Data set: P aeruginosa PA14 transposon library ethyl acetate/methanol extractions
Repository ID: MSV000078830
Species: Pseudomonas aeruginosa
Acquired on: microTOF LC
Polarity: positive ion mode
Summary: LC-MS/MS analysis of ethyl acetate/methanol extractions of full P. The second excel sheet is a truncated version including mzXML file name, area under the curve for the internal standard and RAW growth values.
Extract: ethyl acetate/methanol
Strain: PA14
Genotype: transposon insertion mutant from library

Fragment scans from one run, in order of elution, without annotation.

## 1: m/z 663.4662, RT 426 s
over 70%: m/z 495.267
30 to 70%: m/z 439.206,551.332
10 to 30%: m/z 327.079,383.145,440.201,496.269,552.332,607.393
up to 10%: m/z 363.178,384.141,553.332,608.398,663.463

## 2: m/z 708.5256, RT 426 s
over 70%: m/z 495.266,551.332
30 to 70%: m/z 439.206,607.396,608.395,663.457
10 to 30%: m/z 383.142,496.261,552.333,664.459
up to 10%: m/z 89.064,136.125,401.138,440.214

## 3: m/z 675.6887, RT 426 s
over 70%: m/z 338.346
10 to 30%: m/z 111.113,130.117,135.115,321.323,339.344,439.211
up to 10%: m/z 125.092,137.131,163.164,164.156,167.150,283.288,673.598

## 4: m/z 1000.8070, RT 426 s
over 70%: m/z 495.265,551.331,663.455
30 to 70%: m/z 607.395,608.394
10 to 30%: m/z 439.205,496.270,552.336,664.460
up to 10%: m/z 338.343,340.239,497.279,553.332,609.401

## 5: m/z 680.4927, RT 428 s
over 70%: m/z 495.264,551.325
30 to 70%: m/z 383.141,439.204,496.271,607.390,663.458
10 to 30%: m/z 440.202,552.335,553.353,608.386,664.461
up to 10%: m/z 147.113,363.173

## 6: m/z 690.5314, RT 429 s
over 70%: m/z 687.447
30 to 70%: m/z 686.437
10 to 30%: m/z 685.429,688.433
up to 10%: m/z 95.087,151.145,216.061,313.265,350.144,552.476,555.507,621.492

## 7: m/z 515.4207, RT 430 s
over 70%: m/z 513.415
10 to 30%: m/z 143.018
up to 10%: m/z 85.103,89.007,115.029,117.020,161.026,199.143,286.029,473.105,474.423,489.042,512.375

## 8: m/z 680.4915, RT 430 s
over 70%: m/z 439.203,495.271,607.397
30 to 70%: m/z 383.139,496.269,551.328
10 to 30%: m/z 384.151,552.330,553.336,608.392,663.454,664.474
up to 10%: m/z 286.234,495.978

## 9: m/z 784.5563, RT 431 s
over 70%: m/z 122.098
10 to 30%: m/z 123.102,607.398
up to 10%: m/z 125.070,141.160,269.041,383.138,505.243,608.388,663.453,665.464,686.427,712.521

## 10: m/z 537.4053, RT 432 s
over 70%: m/z 535.398
30 to 70%: m/z 224.108,233.099,256.151,278.193,279.182,313.276,353.156,369.218,489.409,511.798,516.133,534.466

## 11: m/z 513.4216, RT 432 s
over 70%: m/z 143.014
30 to 70%: m/z 89.010,172.130,325.188,510.846
10 to 30%: m/z 395.386,471.097

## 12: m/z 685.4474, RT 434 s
over 70%: m/z 429.078,496.270,551.336,665.446
30 to 70%: m/z 227.133,260.155,370.431,440.201,495.271,497.284,552.310,683.545
